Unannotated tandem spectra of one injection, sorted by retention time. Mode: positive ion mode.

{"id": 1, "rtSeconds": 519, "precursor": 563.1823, "mz": [108.088, 158.964, 226.950, 233.075, 253.047, 267.270, 282.266, 307.096, 381.193, 429.302, 500.205, 560.809, 561.349, 561.399], "intensity": [0.270, 0.527, 0.405, 0.250, 0.324, 0.270, 0.270, 0.297, 0.257, 0.257, 0.284, 0.270, 0.263, 1.000]}

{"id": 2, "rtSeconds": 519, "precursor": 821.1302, "mz": [109.085, 158.095, 158.155, 161.108, 162.111, 162.131, 211.011, 226.941, 244.954, 488.333, 685.434, 686.439, 687.446, 819.573], "intensity": [0.166, 0.460, 0.233, 0.865, 0.298, 0.209, 0.172, 0.181, 0.166, 0.261, 1.000, 0.334, 0.334, 0.172]}

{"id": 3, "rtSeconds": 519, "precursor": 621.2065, "mz": [117.093, 155.052, 184.894, 225.882, 310.246, 311.295, 340.352, 538.276, 583.411, 584.392, 584.883, 618.464, 619.017, 619.437], "intensity": [0.677, 0.646, 0.769, 0.661, 0.707, 0.646, 0.661, 0.754, 0.692, 0.754, 0.831, 0.677, 0.692, 1.000]}

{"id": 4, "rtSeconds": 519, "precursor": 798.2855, "mz": [99.964, 107.076, 124.051, 135.104, 136.033, 136.113, 137.111, 252.876, 371.160, 383.317, 431.292, 607.376, 795.538, 796.551], "intensity": [0.126, 0.142, 0.121, 0.116, 0.140, 1.000, 0.550, 0.121, 0.216, 0.116, 0.123, 0.199, 0.194, 0.137]}

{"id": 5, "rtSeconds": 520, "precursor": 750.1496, "mz": [387.205, 489.172, 653.314, 685.431, 686.439, 693.348, 694.344, 695.340, 696.343, 709.376, 710.378, 711.379, 712.382, 713.364], "intensity": [0.064, 0.061, 0.056, 0.261, 0.054, 0.220, 0.094, 0.172, 0.068, 1.000, 0.655, 0.524, 0.155, 0.050]}

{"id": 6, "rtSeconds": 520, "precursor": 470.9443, "mz": [116.054, 128.169, 129.983, 130.164, 162.038, 164.078, 172.116, 173.119, 174.143, 177.033, 244.070, 286.033, 395.167, 469.387], "intensity": [0.766, 0.223, 0.135, 0.135, 0.130, 0.132, 1.000, 0.124, 0.115, 0.149, 0.124, 0.248, 0.132, 0.282]}

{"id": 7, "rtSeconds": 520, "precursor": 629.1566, "mz": [203.030, 214.987, 255.233, 338.144, 365.967, 394.261, 407.254, 545.400, 555.368, 561.303, 563.391, 610.729, 626.844, 627.353], "intensity": [0.632, 0.667, 0.930, 0.737, 0.632, 0.702, 0.720, 0.684, 0.948, 0.632, 0.790, 0.912, 1.000, 0.667]}

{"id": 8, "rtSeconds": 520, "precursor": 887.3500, "mz": [158.962, 222.130, 224.141, 226.948, 228.151, 243.952, 381.142, 495.222, 645.403, 663.414, 664.411, 775.527, 819.595, 885.649], "intensity": [1.000, 0.635, 0.535, 0.612, 0.527, 0.395, 0.395, 0.411, 0.496, 0.876, 0.457, 0.674, 0.388, 0.543]}

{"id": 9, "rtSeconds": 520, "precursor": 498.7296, "mz": [140.869, 158.964, 162.058, 184.885, 226.948, 294.138, 306.782, 328.169, 384.245, 415.273, 442.059, 455.317, 495.262, 496.325], "intensity": [0.199, 1.000, 0.337, 0.247, 0.717, 0.283, 0.289, 0.211, 0.199, 0.277, 0.205, 0.199, 0.271, 0.283]}

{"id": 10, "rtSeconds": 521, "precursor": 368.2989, "mz": [107.966, 129.992, 145.093, 171.115, 175.954, 184.879, 200.162, 205.031, 207.066, 267.218, 284.295, 287.142, 328.183, 342.101], "intensity": [0.610, 0.492, 0.542, 0.678, 0.661, 0.576, 0.983, 0.458, 0.525, 1.000, 0.661, 0.373, 0.746, 0.542]}

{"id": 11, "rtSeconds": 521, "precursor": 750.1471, "mz": [335.064, 654.326, 655.319, 685.435, 686.432, 693.343, 694.350, 695.353, 696.344, 709.378, 710.383, 711.379, 712.377, 713.384], "intensity": [0.044, 0.054, 0.069, 0.112, 0.052, 0.118, 0.084, 0.108, 0.045, 1.000, 0.438, 0.634, 0.200, 0.049]}

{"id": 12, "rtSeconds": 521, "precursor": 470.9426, "mz": [116.055, 126.047, 158.816, 168.955, 172.114, 173.113, 196.909, 199.034, 220.069, 229.147, 268.028, 278.088, 305.211, 420.228], "intensity": [0.593, 0.231, 0.179, 0.172, 1.000, 0.328, 0.145, 0.179, 0.145, 0.138, 0.148, 0.186, 0.145, 0.148]}

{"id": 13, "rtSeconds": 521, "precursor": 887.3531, "mz": [129.986, 223.130, 224.141, 225.141, 226.162, 226.952, 227.151, 260.905, 481.950, 522.548, 533.308, 551.273, 552.292, 775.532], "intensity": [0.467, 0.408, 0.550, 0.933, 0.433, 0.692, 0.658, 0.417, 0.467, 0.408, 0.425, 0.500, 0.517, 1.000]}

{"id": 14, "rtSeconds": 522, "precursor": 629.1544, "mz": [130.158, 134.074, 175.042, 224.153, 269.235, 283.264, 283.934, 311.221, 312.314, 371.160, 406.202, 445.325, 598.398, 625.402], "intensity": [0.556, 0.518, 0.518, 0.630, 0.568, 0.494, 0.531, 0.531, 0.543, 1.000, 0.518, 0.691, 0.605, 0.605]}

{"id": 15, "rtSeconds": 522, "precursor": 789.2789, "mz": [122.095, 123.098, 124.087, 130.159, 159.082, 207.100, 226.950, 235.095, 279.081, 353.731, 495.266, 619.392, 685.436, 729.505], "intensity": [1.000, 0.365, 0.378, 0.530, 0.184, 0.292, 0.406, 0.311, 0.238, 0.235, 0.298, 0.206, 0.286, 0.394]}

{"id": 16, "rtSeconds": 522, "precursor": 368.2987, "mz": [132.991, 184.899, 283.243, 284.293, 298.194, 351.172, 353.166, 366.146, 366.398], "intensity": [0.875, 0.521, 1.000, 0.708, 0.104, 0.521, 0.458, 0.916, 0.896]}

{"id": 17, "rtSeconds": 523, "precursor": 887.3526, "mz": [221.100, 243.945, 269.958, 283.257, 329.248, 345.878, 473.102, 533.125, 645.404, 663.410, 775.527, 776.544, 777.538, 885.607], "intensity": [0.445, 0.470, 0.453, 0.650, 0.556, 0.470, 0.547, 0.496, 0.513, 0.898, 0.675, 1.000, 0.641, 0.470]}

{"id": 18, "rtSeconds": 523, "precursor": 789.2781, "mz": [122.097, 124.087, 130.160, 189.093, 207.098, 226.949, 279.084, 297.098, 393.155, 505.281, 506.277, 617.405, 618.410, 729.528], "intensity": [0.556, 0.713, 1.000, 0.556, 0.398, 0.343, 0.894, 0.412, 0.588, 0.319, 0.417, 0.495, 0.658, 0.639]}

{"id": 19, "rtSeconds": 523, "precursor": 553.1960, "mz": [129.988, 188.060, 273.063, 278.075, 298.348, 300.349, 313.185, 326.750, 355.126, 369.314, 415.217, 550.634, 551.368, 551.618], "intensity": [0.275, 0.256, 0.237, 0.250, 0.575, 0.263, 0.550, 0.313, 0.350, 0.250, 0.237, 0.957, 0.463, 1.000]}

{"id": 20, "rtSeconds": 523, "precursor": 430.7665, "mz": [129.990, 158.962, 185.143, 211.048, 224.934, 227.977, 297.260, 311.300, 312.296, 324.319, 388.137, 414.208, 427.345, 429.256], "intensity": [0.340, 1.000, 0.404, 0.266, 0.457, 0.319, 0.415, 0.330, 0.575, 0.447, 0.415, 0.309, 0.255, 0.266]}

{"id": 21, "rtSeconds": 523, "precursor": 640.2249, "mz": [232.975, 248.939, 255.234, 283.263, 311.289, 342.238, 369.299, 384.245, 407.322, 413.244, 598.384, 632.593, 638.690, 640.226], "intensity": [0.671, 1.000, 0.857, 0.914, 1.000, 0.643, 0.629, 0.814, 0.814, 0.643, 0.729, 0.771, 0.714, 0.843]}

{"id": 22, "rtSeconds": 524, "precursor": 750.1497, "mz": [251.089, 387.207, 441.289, 653.316, 655.331, 693.347, 694.351, 695.347, 696.355, 709.380, 710.381, 711.377, 712.383, 713.389], "intensity": [0.033, 0.055, 0.029, 0.052, 0.045, 0.266, 0.131, 0.146, 0.041, 1.000, 0.492, 0.596, 0.149, 0.051]}

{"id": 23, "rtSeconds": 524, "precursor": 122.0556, "mz": [106.064, 107.074, 108.077, 112.150, 120.077], "intensity": [0.951, 1.000, 0.738, 0.205, 0.336]}

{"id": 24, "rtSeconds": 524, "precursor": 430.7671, "mz": [125.095, 156.948, 158.963, 184.888, 202.931, 229.989, 243.073, 255.061, 301.153, 311.290, 311.317, 312.285, 400.116, 428.226], "intensity": [0.314, 0.236, 0.764, 0.300, 0.371, 0.343, 0.207, 0.207, 0.293, 1.000, 0.236, 0.585, 0.293, 0.307]}

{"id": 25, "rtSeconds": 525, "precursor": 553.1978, "mz": [169.051, 175.955, 283.270, 287.149, 299.341, 313.201, 429.256, 467.273, 550.627, 550.927, 550.987, 551.343, 551.389, 551.632], "intensity": [0.356, 0.241, 0.241, 0.247, 0.287, 0.259, 0.236, 0.287, 1.000, 0.230, 0.259, 0.535, 0.293, 0.988]}

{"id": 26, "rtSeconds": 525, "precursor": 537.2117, "mz": [107.967, 109.071, 129.990, 130.015, 158.972, 174.937, 221.088, 223.897, 259.130, 261.790, 286.812, 337.143, 503.499, 535.370], "intensity": [0.943, 0.755, 0.717, 0.811, 1.000, 0.906, 0.830, 0.773, 0.717, 0.622, 0.622, 0.811, 0.925, 0.660]}

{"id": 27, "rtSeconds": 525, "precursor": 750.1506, "mz": [331.143, 387.207, 487.178, 631.424, 653.312, 693.349, 694.353, 695.346, 696.342, 709.378, 710.381, 711.376, 712.382, 713.381], "intensity": [0.027, 0.038, 0.029, 0.041, 0.041, 0.171, 0.105, 0.103, 0.041, 1.000, 0.461, 0.505, 0.217, 0.031]}

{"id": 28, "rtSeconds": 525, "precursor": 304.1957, "mz": [143.067, 212.235, 213.233, 264.171, 288.131, 290.144, 302.193], "intensity": [0.667, 1.000, 0.905, 0.397, 0.603, 0.540, 0.667]}

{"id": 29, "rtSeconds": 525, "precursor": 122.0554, "mz": [98.941, 104.048, 106.068, 107.073, 108.073], "intensity": [0.205, 0.276, 0.692, 1.000, 0.250]}

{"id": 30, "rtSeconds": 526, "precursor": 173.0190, "mz": [98.913, 115.051, 128.048, 131.072, 142.064, 143.076, 145.072, 146.082, 156.081, 157.082, 158.092, 159.092, 160.100, 170.101], "intensity": [0.319, 0.528, 0.330, 0.374, 0.385, 0.538, 0.484, 0.472, 0.418, 0.319, 0.363, 1.000, 0.407, 0.549]}

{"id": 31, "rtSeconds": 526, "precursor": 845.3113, "mz": [123.077, 216.929, 224.233, 225.023, 233.085, 348.952, 353.151, 354.877, 561.337, 785.572, 842.520, 842.639, 843.595, 843.652], "intensity": [0.659, 0.576, 0.659, 0.565, 0.729, 0.600, 0.588, 0.600, 0.965, 0.623, 0.753, 1.000, 0.682, 0.623]}

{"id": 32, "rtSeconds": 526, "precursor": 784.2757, "mz": [106.061, 108.081, 122.097, 123.096, 226.950, 261.072, 279.090, 283.132, 303.936, 611.698, 697.568, 729.540, 781.535, 781.542], "intensity": [0.197, 0.211, 1.000, 0.271, 0.197, 0.257, 0.197, 0.215, 0.229, 0.183, 0.187, 0.236, 0.183, 0.264]}

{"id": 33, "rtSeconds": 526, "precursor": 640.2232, "mz": [121.012, 137.011, 147.005, 173.150, 175.952, 216.925, 281.170, 283.263, 311.303, 312.306, 325.363, 397.147, 587.329, 627.138], "intensity": [0.769, 0.988, 0.616, 0.667, 0.654, 1.000, 0.577, 0.936, 0.731, 0.590, 0.603, 0.590, 0.641, 0.705]}

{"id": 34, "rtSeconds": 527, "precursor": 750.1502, "mz": [333.067, 387.204, 487.185, 631.428, 653.319, 693.348, 694.350, 695.349, 696.346, 709.379, 710.380, 711.378, 712.380, 713.380], "intensity": [0.025, 0.025, 0.025, 0.029, 0.064, 0.234, 0.077, 0.103, 0.046, 1.000, 0.483, 0.441, 0.169, 0.026]}

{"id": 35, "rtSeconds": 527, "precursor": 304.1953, "mz": [117.958, 172.113, 178.073, 180.084, 212.238, 213.051, 213.237, 241.233, 245.078, 259.095, 260.130, 286.141, 286.168, 302.287], "intensity": [0.147, 0.178, 0.182, 0.142, 1.000, 0.076, 0.120, 0.209, 0.227, 0.182, 0.187, 0.116, 0.164, 0.182]}

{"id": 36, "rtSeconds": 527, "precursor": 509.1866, "mz": [123.097, 145.095, 213.013, 215.130, 242.933, 252.885, 283.270, 369.218, 371.156, 381.169, 428.106, 469.332, 506.330, 507.339], "intensity": [0.667, 0.546, 0.440, 0.453, 0.493, 0.333, 0.533, 0.733, 0.960, 0.480, 0.653, 0.573, 0.920, 1.000]}

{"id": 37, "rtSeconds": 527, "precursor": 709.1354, "mz": [226.956, 243.952, 288.009, 311.305, 352.890, 383.139, 416.276, 458.342, 495.263, 523.245, 661.479, 670.425, 690.977, 707.474], "intensity": [0.707, 0.431, 0.422, 0.495, 0.431, 0.542, 0.431, 0.514, 1.000, 0.449, 0.413, 0.413, 0.449, 0.963]}

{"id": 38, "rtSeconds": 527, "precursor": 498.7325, "mz": [158.964, 172.986, 184.887, 213.022, 226.957, 268.172, 308.146, 323.159, 432.247, 451.368, 477.451, 479.175, 496.334, 496.809], "intensity": [1.000, 0.125, 0.174, 0.125, 0.270, 0.116, 0.158, 0.174, 0.199, 0.129, 0.112, 0.212, 0.166, 0.178]}

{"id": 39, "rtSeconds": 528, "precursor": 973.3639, "mz": [158.961, 232.106, 243.104, 245.082, 309.163, 333.099, 351.100, 391.299, 401.185, 430.910, 801.541, 858.617, 970.684, 971.657], "intensity": [0.525, 0.517, 0.517, 0.983, 0.550, 1.000, 0.908, 0.542, 0.558, 0.600, 0.633, 0.583, 0.642, 0.633]}

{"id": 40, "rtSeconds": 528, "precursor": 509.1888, "mz": [116.055, 123.117, 142.067, 158.974, 173.076, 205.083, 207.183, 259.130, 287.142, 294.709, 308.912, 371.149, 442.285, 506.339], "intensity": [0.597, 0.611, 0.708, 0.667, 0.653, 0.625, 0.875, 0.667, 0.597, 0.597, 0.653, 0.806, 0.611, 1.000]}

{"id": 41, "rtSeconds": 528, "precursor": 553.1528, "mz": [191.115, 297.167, 298.345, 299.250, 369.203, 371.198, 441.208, 497.277, 498.287, 499.271, 518.834, 550.624, 551.321, 551.622], "intensity": [0.216, 0.154, 0.171, 0.177, 0.266, 0.167, 0.167, 1.000, 0.558, 0.226, 0.157, 0.830, 0.249, 0.216]}

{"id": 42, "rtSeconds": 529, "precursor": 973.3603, "mz": [112.089, 226.948, 259.104, 287.092, 310.172, 333.092, 380.924, 432.951, 801.579, 911.616, 913.680, 970.649, 971.627, 971.684], "intensity": [0.396, 0.554, 0.497, 0.770, 0.403, 1.000, 0.475, 0.482, 0.403, 0.453, 0.943, 0.670, 0.749, 0.871]}

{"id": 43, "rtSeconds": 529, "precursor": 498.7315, "mz": [158.964, 184.881, 207.183, 226.956, 233.093, 247.969, 346.229, 356.139, 361.220, 390.233, 441.198, 457.320, 483.327, 496.335], "intensity": [1.000, 0.316, 0.303, 0.277, 0.284, 0.232, 0.206, 0.200, 0.219, 0.277, 0.168, 0.213, 0.277, 0.245]}

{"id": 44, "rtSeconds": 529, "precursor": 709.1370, "mz": [174.086, 252.880, 301.213, 311.295, 361.244, 371.153, 387.205, 495.250, 693.353, 694.353, 696.352, 705.506, 706.482, 707.448], "intensity": [0.672, 0.699, 0.644, 0.630, 0.658, 1.000, 0.863, 0.918, 0.822, 0.644, 0.685, 0.904, 0.699, 1.000]}

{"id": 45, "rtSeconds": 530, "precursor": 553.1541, "mz": [121.065, 263.200, 284.257, 298.343, 307.679, 369.211, 441.222, 497.278, 498.288, 498.924, 550.629, 551.347, 551.399, 551.622], "intensity": [0.317, 0.317, 0.275, 0.844, 0.371, 0.275, 0.455, 1.000, 0.599, 0.287, 0.988, 0.605, 0.353, 0.994]}

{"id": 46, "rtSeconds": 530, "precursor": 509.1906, "mz": [109.102, 109.969, 132.984, 135.975, 142.160, 231.123, 291.143, 341.172, 363.191, 371.160, 373.165, 466.531, 506.337, 507.322], "intensity": [0.328, 0.351, 0.344, 0.550, 0.336, 0.336, 0.321, 0.435, 0.427, 0.779, 0.511, 0.321, 0.618, 1.000]}

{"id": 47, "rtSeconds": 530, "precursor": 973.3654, "mz": [158.966, 226.950, 259.098, 270.093, 297.082, 333.091, 351.114, 407.167, 689.438, 801.599, 861.600, 970.641, 970.715, 971.667], "intensity": [0.548, 0.734, 0.557, 0.629, 0.492, 1.000, 0.500, 0.492, 0.524, 0.516, 0.540, 0.887, 0.508, 0.871]}

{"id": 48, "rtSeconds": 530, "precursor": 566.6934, "mz": [99.980, 156.983, 158.965, 220.110, 226.951, 259.128, 294.935, 497.250, 506.340, 520.568, 528.811, 563.376, 564.391, 564.617], "intensity": [0.312, 0.298, 0.752, 0.312, 1.000, 0.383, 0.312, 0.270, 0.270, 0.312, 0.347, 0.809, 0.908, 0.418]}

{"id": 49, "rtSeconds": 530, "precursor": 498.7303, "mz": [158.966, 160.968, 184.889, 226.044, 226.954, 284.277, 293.004, 295.985, 459.183, 482.157, 483.215, 486.467, 496.334, 496.846], "intensity": [1.000, 0.308, 0.308, 0.421, 0.785, 0.411, 0.318, 0.365, 0.355, 0.374, 0.383, 0.421, 0.346, 0.495]}

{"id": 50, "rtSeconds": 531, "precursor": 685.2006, "mz": [147.116, 147.138, 265.961, 360.151, 371.161, 411.782, 447.904, 532.864, 536.639, 570.043, 668.455, 682.579, 683.154, 683.415], "intensity": [0.625, 0.667, 0.625, 0.695, 1.000, 0.625, 0.639, 0.681, 0.792, 0.737, 0.695, 0.709, 0.737, 0.667]}

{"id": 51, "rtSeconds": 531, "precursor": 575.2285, "mz": [158.962, 182.918, 239.100, 300.312, 328.246, 371.103, 371.155, 387.675, 409.161, 463.319, 464.306, 572.384, 573.404, 573.445], "intensity": [0.880, 0.500, 0.620, 0.530, 0.470, 0.440, 1.000, 0.450, 0.480, 0.600, 0.480, 0.440, 0.990, 0.810]}

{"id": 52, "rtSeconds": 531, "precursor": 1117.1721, "mz": [116.056, 128.145, 155.881, 172.115, 173.120, 265.965, 268.025, 286.037, 461.249, 471.105, 472.112, 473.103, 474.093, 475.095], "intensity": [0.136, 0.093, 0.059, 0.574, 0.069, 0.068, 0.074, 0.078, 0.058, 1.000, 0.260, 0.487, 0.085, 0.077]}

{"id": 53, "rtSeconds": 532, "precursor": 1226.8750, "mz": [252.241, 265.964, 281.051, 284.059, 337.951, 357.074, 359.068, 373.111, 373.954, 401.929, 408.031, 509.327, 728.468, 1225.288], "intensity": [0.329, 0.303, 0.375, 0.309, 0.329, 0.408, 0.401, 0.309, 0.322, 0.513, 0.322, 0.322, 0.309, 1.000]}

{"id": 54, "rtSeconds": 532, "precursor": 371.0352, "mz": [129.988, 184.034, 187.128, 217.966, 255.237, 283.272, 289.844, 312.336, 316.153, 324.324, 328.192, 351.811, 368.429, 369.427], "intensity": [0.263, 0.358, 0.338, 0.236, 0.277, 0.297, 0.284, 0.236, 0.230, 0.297, 0.230, 0.372, 1.000, 0.527]}

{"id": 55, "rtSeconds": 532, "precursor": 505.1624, "mz": [158.967, 184.888, 216.921, 254.874, 268.306, 301.206, 314.796, 334.241, 371.170, 389.319, 450.384, 451.208, 470.243, 503.362], "intensity": [0.924, 0.755, 0.679, 0.868, 0.773, 0.679, 0.773, 0.717, 0.793, 0.717, 1.000, 0.755, 0.717, 0.924]}

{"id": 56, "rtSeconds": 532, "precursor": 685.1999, "mz": [107.968, 173.073, 248.769, 287.159, 383.138, 435.223, 472.948, 575.802, 577.364, 597.347, 608.603, 615.491, 669.880, 683.421], "intensity": [0.484, 0.474, 0.495, 0.526, 0.722, 0.495, 0.536, 0.588, 0.856, 0.464, 0.578, 0.484, 0.526, 1.000]}

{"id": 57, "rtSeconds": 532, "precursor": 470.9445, "mz": [117.057, 119.057, 129.983, 172.115, 173.110, 174.119, 184.891, 228.904, 286.051, 299.167, 458.193, 468.458, 469.332, 469.382], "intensity": [0.349, 0.274, 0.288, 1.000, 0.267, 0.356, 0.356, 0.281, 0.294, 0.336, 0.267, 0.308, 0.274, 0.521]}

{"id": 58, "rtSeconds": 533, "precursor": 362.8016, "mz": [119.089, 140.966, 152.952, 158.963, 165.164, 170.031, 226.951, 243.086, 262.173, 268.303, 351.116, 360.090, 361.148, 361.201], "intensity": [1.000, 0.474, 0.463, 0.453, 0.368, 0.505, 0.337, 0.347, 0.505, 0.432, 0.463, 0.358, 0.347, 0.379]}

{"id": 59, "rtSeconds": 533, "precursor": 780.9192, "mz": [121.017, 122.094, 123.093, 158.015, 208.946, 229.142, 243.940, 268.961, 279.091, 300.070, 586.395, 694.482, 777.535, 777.568], "intensity": [0.697, 0.921, 0.506, 0.584, 0.506, 0.584, 0.697, 0.551, 0.708, 0.562, 0.506, 0.551, 0.742, 1.000]}

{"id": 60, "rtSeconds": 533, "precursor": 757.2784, "mz": [253.085, 265.198, 335.073, 574.244, 632.432, 656.318, 695.345, 696.352, 697.355, 698.370, 711.373, 712.382, 713.383, 714.385], "intensity": [0.055, 0.052, 0.068, 0.050, 0.061, 0.074, 0.050, 0.295, 0.149, 0.053, 0.131, 1.000, 0.705, 0.160]}

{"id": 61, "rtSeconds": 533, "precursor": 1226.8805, "mz": [222.193, 226.949, 253.193, 265.958, 297.106, 299.063, 355.062, 374.111, 411.156, 419.201, 424.196, 429.088, 578.106, 1225.293], "intensity": [0.308, 0.546, 0.243, 0.346, 0.254, 0.292, 0.460, 0.335, 0.303, 0.265, 0.260, 0.405, 0.260, 1.000]}

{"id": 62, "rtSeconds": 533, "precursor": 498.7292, "mz": [158.919, 158.967, 184.896, 226.947, 250.162, 269.902, 279.255, 279.804, 349.176, 365.248, 455.135, 476.317, 496.565, 497.182], "intensity": [0.419, 1.000, 0.398, 0.484, 0.398, 0.344, 0.344, 0.495, 0.387, 0.409, 0.430, 0.280, 0.344, 0.269]}

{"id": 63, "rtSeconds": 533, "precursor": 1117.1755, "mz": [116.052, 128.141, 172.116, 173.119, 210.078, 226.951, 268.027, 286.032, 391.296, 471.104, 472.108, 473.099, 474.105, 475.097], "intensity": [0.074, 0.096, 0.399, 0.102, 0.055, 0.068, 0.076, 0.068, 0.051, 1.000, 0.165, 0.538, 0.203, 0.066]}

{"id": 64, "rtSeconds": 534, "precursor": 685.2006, "mz": [123.013, 175.042, 192.977, 219.107, 269.013, 311.313, 660.788, 667.296, 681.404, 682.433, 682.486, 682.658, 683.380, 683.419], "intensity": [0.465, 0.430, 0.474, 0.517, 1.000, 0.561, 0.430, 0.456, 0.509, 0.439, 0.719, 0.439, 0.693, 0.544]}

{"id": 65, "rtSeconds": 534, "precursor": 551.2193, "mz": [101.061, 213.950, 226.939, 269.069, 296.327, 298.343, 300.356, 313.188, 331.205, 369.207, 379.915, 464.194, 504.223, 549.356], "intensity": [0.539, 0.769, 0.708, 0.539, 1.000, 0.677, 0.585, 0.908, 0.600, 0.938, 0.569, 0.631, 0.600, 0.631]}

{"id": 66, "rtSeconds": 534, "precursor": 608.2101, "mz": [129.995, 158.964, 219.083, 226.946, 315.046, 334.050, 335.064, 538.238, 563.494, 564.263, 565.256, 565.297, 566.282, 605.421], "intensity": [0.449, 0.410, 0.410, 0.567, 0.614, 0.417, 1.000, 0.457, 0.535, 0.882, 0.512, 0.496, 0.410, 0.882]}

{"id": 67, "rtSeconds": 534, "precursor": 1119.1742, "mz": [116.052, 128.145, 172.115, 173.123, 226.950, 268.020, 270.021, 286.037, 288.030, 471.106, 472.107, 473.099, 474.102, 475.097], "intensity": [0.159, 0.143, 0.554, 0.069, 0.129, 0.077, 0.075, 0.104, 0.074, 1.000, 0.414, 0.672, 0.189, 0.096]}

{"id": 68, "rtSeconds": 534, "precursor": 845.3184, "mz": [129.990, 183.198, 226.954, 233.076, 243.930, 279.088, 283.243, 286.903, 297.093, 379.919, 561.342, 673.475, 733.492, 843.596], "intensity": [0.741, 0.671, 0.812, 0.647, 0.636, 1.000, 0.671, 0.612, 0.918, 0.835, 0.694, 0.683, 0.789, 0.612]}

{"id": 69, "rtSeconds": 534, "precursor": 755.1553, "mz": [317.060, 387.206, 489.178, 523.219, 655.317, 694.349, 695.347, 696.349, 709.379, 710.382, 711.379, 712.380, 713.383, 714.388], "intensity": [0.040, 0.045, 0.036, 0.036, 0.049, 0.087, 0.235, 0.125, 0.037, 0.332, 1.000, 0.539, 0.170, 0.032]}

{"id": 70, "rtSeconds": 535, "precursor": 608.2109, "mz": [130.826, 191.140, 216.024, 226.954, 268.971, 300.056, 317.059, 333.062, 333.302, 335.059, 564.271, 565.258, 566.281, 605.411], "intensity": [0.382, 0.349, 0.395, 0.533, 0.559, 0.362, 0.777, 0.730, 0.349, 0.927, 0.566, 0.428, 0.401, 1.000]}

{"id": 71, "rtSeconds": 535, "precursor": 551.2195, "mz": [103.950, 158.970, 174.127, 184.880, 226.957, 239.139, 281.958, 283.994, 298.266, 298.340, 299.339, 519.840, 548.858, 549.320], "intensity": [0.584, 0.857, 0.597, 0.532, 0.649, 0.571, 0.532, 0.610, 0.675, 1.000, 0.597, 0.493, 0.493, 0.493]}

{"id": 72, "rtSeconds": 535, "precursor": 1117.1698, "mz": [116.054, 128.142, 166.902, 172.114, 226.952, 268.025, 286.033, 428.955, 471.104, 472.106, 473.102, 474.100, 475.087, 475.116], "intensity": [0.181, 0.117, 0.065, 0.585, 0.121, 0.081, 0.165, 0.065, 1.000, 0.161, 0.570, 0.152, 0.061, 0.074]}

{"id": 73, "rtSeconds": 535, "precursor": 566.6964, "mz": [158.961, 198.872, 213.016, 226.952, 227.034, 230.928, 312.937, 313.183, 519.296, 531.334, 551.281, 560.238, 563.369, 564.373], "intensity": [0.243, 0.171, 0.213, 1.000, 0.190, 0.167, 0.148, 0.156, 0.163, 0.175, 0.179, 0.160, 0.426, 0.243]}

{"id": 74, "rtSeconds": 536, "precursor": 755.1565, "mz": [317.055, 331.144, 387.206, 655.314, 694.349, 695.350, 696.347, 697.351, 709.377, 710.380, 711.378, 712.381, 713.383, 714.382], "intensity": [0.028, 0.027, 0.027, 0.039, 0.083, 0.263, 0.124, 0.032, 0.035, 0.350, 1.000, 0.618, 0.182, 0.047]}

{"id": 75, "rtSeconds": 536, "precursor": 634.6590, "mz": [158.965, 185.902, 219.066, 226.800, 226.950, 242.961, 283.266, 285.068, 409.150, 530.374, 565.129, 587.426, 598.381, 632.431], "intensity": [0.620, 0.440, 0.306, 0.313, 1.000, 0.366, 0.664, 0.328, 0.373, 0.396, 0.403, 0.306, 0.328, 0.366]}

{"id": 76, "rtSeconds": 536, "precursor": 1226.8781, "mz": [132.984, 145.191, 226.955, 390.854, 430.903, 439.137, 445.131, 465.236, 547.074, 579.337, 706.751, 1117.483, 1204.964, 1225.297], "intensity": [0.253, 0.259, 0.682, 0.271, 0.318, 0.265, 0.371, 0.259, 0.306, 0.259, 0.277, 0.288, 0.306, 1.000]}

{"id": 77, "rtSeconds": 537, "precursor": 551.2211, "mz": [123.935, 188.071, 197.978, 199.127, 287.041, 298.349, 314.189, 388.757, 460.501, 494.160, 548.827, 548.869, 549.270, 549.338], "intensity": [0.305, 0.328, 0.427, 0.313, 0.389, 1.000, 0.351, 0.321, 0.336, 0.313, 0.412, 0.382, 0.313, 0.374]}

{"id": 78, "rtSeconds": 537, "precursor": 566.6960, "mz": [184.894, 211.040, 226.950, 284.276, 311.292, 369.196, 371.168, 372.166, 393.216, 396.031, 558.752, 563.371, 564.161, 564.375], "intensity": [0.189, 0.180, 1.000, 0.167, 0.224, 0.167, 0.175, 0.224, 0.307, 0.189, 0.175, 0.544, 0.193, 0.171]}

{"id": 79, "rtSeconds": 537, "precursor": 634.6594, "mz": [144.937, 158.962, 158.989, 209.035, 226.100, 226.947, 260.192, 287.139, 326.287, 355.374, 398.284, 530.374, 573.555, 598.398], "intensity": [0.160, 0.549, 0.146, 0.146, 0.177, 1.000, 0.153, 0.149, 0.142, 0.146, 0.142, 0.139, 0.160, 0.184]}

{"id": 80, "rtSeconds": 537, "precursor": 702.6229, "mz": [122.105, 147.116, 158.963, 226.950, 248.142, 304.156, 362.197, 362.931, 364.146, 401.296, 670.462, 699.480, 699.551, 699.969], "intensity": [0.209, 0.222, 1.000, 0.697, 0.205, 0.197, 0.197, 0.235, 0.192, 0.214, 0.197, 0.282, 0.222, 0.201]}

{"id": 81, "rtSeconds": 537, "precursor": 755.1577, "mz": [489.176, 639.289, 655.313, 656.318, 694.347, 695.349, 696.350, 697.353, 709.376, 710.383, 711.380, 712.382, 713.384, 714.389], "intensity": [0.042, 0.031, 0.062, 0.030, 0.095, 0.220, 0.127, 0.034, 0.032, 0.360, 1.000, 0.587, 0.191, 0.039]}

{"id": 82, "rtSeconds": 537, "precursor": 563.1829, "mz": [142.062, 158.966, 226.951, 259.945, 312.322, 369.196, 439.006, 441.298, 538.719, 544.337, 559.406, 560.392, 561.409, 561.477], "intensity": [0.344, 0.422, 0.735, 0.360, 0.469, 0.437, 0.398, 0.344, 0.375, 0.360, 0.367, 0.437, 1.000, 0.453]}

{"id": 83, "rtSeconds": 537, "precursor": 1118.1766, "mz": [116.054, 158.959, 172.116, 266.886, 268.027, 286.033, 362.928, 391.918, 471.103, 472.109, 473.100, 474.104, 475.091, 608.475], "intensity": [0.282, 0.119, 0.694, 0.084, 0.171, 0.110, 0.124, 0.090, 1.000, 0.249, 0.935, 0.269, 0.273, 0.085]}

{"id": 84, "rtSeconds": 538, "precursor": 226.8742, "mz": [158.092, 168.077, 169.076, 180.081, 183.091, 184.095, 185.112, 193.013, 196.114, 197.107, 198.106, 198.110, 209.109, 210.112], "intensity": [0.432, 0.395, 0.586, 0.407, 1.000, 0.858, 0.605, 0.376, 0.481, 0.790, 0.500, 0.654, 0.679, 0.568]}

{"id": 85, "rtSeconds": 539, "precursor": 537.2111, "mz": [129.987, 130.005, 133.087, 158.964, 221.983, 227.212, 355.085, 369.207, 369.275, 489.341, 533.370, 534.358, 535.334, 535.492], "intensity": [0.932, 0.882, 0.847, 0.678, 0.678, 0.695, 0.932, 1.000, 0.644, 0.661, 0.678, 0.695, 0.915, 0.661]}

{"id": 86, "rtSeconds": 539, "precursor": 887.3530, "mz": [158.968, 223.138, 226.952, 282.149, 346.162, 371.160, 439.159, 663.401, 664.399, 711.389, 775.531, 776.535, 884.613, 885.650], "intensity": [0.395, 0.403, 1.000, 0.460, 0.424, 0.367, 0.575, 0.568, 0.424, 0.431, 0.806, 0.683, 0.453, 0.806]}

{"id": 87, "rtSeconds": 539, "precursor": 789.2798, "mz": [158.963, 226.954, 233.083, 234.091, 243.935, 279.090, 297.099, 361.242, 371.159, 709.378, 729.532, 730.541, 785.535, 786.536], "intensity": [0.261, 0.443, 0.394, 0.261, 0.334, 0.488, 0.307, 0.279, 0.251, 1.000, 0.254, 0.265, 0.289, 0.390]}

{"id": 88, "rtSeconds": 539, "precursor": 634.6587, "mz": [122.092, 129.986, 135.002, 140.954, 158.965, 159.960, 226.952, 227.957, 311.288, 347.902, 407.239, 418.247, 475.305, 631.451], "intensity": [0.128, 0.085, 0.156, 0.085, 1.000, 0.130, 0.346, 0.126, 0.162, 0.100, 0.103, 0.103, 0.105, 0.098]}

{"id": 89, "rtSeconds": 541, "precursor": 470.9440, "mz": [95.082, 116.054, 129.986, 141.927, 156.891, 172.116, 184.891, 204.085, 239.047, 251.117, 266.010, 295.020, 323.124, 469.273], "intensity": [0.167, 0.676, 0.449, 0.176, 0.160, 1.000, 0.253, 0.157, 0.160, 0.173, 0.151, 0.154, 0.285, 0.154]}

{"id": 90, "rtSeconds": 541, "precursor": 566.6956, "mz": [156.961, 158.965, 183.169, 185.154, 202.113, 226.951, 283.274, 292.874, 313.202, 466.015, 496.300, 498.351, 563.383, 564.373], "intensity": [0.182, 0.226, 0.159, 0.196, 0.189, 1.000, 0.148, 0.167, 0.144, 0.144, 0.196, 0.178, 0.296, 0.333]}

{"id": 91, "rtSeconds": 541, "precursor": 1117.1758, "mz": [116.056, 172.116, 174.110, 226.953, 286.037, 288.039, 291.102, 404.942, 439.157, 471.103, 472.102, 473.104, 474.100, 475.095], "intensity": [0.273, 0.471, 0.084, 0.257, 0.208, 0.106, 0.098, 0.089, 0.114, 1.000, 0.360, 0.422, 0.168, 0.116]}

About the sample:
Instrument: maXis
Sample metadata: extract: methanol; method: Bruker maXis qTOF, C18, positive ESI, data-dependent MS/MS; run type: standard
Project: Pretwick Phytochemical Library (NIH)
MassIVE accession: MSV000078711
